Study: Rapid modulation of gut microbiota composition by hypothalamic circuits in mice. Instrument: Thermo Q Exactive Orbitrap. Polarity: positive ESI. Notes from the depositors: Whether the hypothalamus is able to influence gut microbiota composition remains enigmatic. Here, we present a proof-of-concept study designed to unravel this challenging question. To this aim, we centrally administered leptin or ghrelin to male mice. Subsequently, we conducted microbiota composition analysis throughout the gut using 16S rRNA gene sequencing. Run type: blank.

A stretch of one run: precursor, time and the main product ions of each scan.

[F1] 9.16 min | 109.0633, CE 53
MEDIUM, 15-50%: 60.0569
STRONG, >50%: 63.0177

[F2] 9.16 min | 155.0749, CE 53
WEAK, <15%: 90.0364
MEDIUM, 15-50%: 59.0599, 60.0569, 106.0622, 114.0663, 137.0454
STRONG, >50%: 59.0536, 62.0143, 63.0176, 108.0600

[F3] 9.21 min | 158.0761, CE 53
WEAK, <15%: 63.0176, 77.0276, 78.0670, 93.0357, 109.0634
MEDIUM, 15-50%: 107.0655, 140.0443
STRONG, >50%: 60.0569, 65.0134, 111.0592

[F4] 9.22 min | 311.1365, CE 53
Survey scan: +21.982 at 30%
WEAK, <15%: 107.0656, 170.0656
MEDIUM, 15-50%: 92.0019, 109.0636, 138.0486
STRONG, >50%: 60.0569, 63.0176, 156.0722

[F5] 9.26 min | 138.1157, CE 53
WEAK, <15%: 57.0522, 61.0020, 74.0050, 89.0418, 108.0107, 121.0649
MEDIUM, 15-50%: 75.0131, 91.1070
STRONG, >50%: 63.0177, 91.0398

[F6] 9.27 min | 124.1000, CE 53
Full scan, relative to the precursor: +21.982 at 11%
WEAK, <15%: 68.0416
STRONG, >50%: 77.0913

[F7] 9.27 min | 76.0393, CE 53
MEDIUM, 15-50%: 70.9855
STRONG, >50%: 58.0654

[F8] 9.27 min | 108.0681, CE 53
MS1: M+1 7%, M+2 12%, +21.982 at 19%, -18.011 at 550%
STRONG, >50%: 62.9999, 67.0419, 92.0008, 92.0058

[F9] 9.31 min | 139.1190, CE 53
WEAK, <15%: 74.0867, 121.0397, 139.1190
STRONG, >50%: 92.1103

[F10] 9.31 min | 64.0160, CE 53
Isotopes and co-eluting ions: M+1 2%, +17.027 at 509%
MEDIUM, 15-50%: 57.2042
STRONG, >50%: 64.0185

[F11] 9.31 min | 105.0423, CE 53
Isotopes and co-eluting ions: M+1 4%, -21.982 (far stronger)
WEAK, <15%: 50.0742, 58.0654
MEDIUM, 15-50%: 59.0688
STRONG, >50%: 64.0160

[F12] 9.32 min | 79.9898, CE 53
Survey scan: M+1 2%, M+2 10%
STRONG, >50%: 56.8589, 58.0803, 72.8399
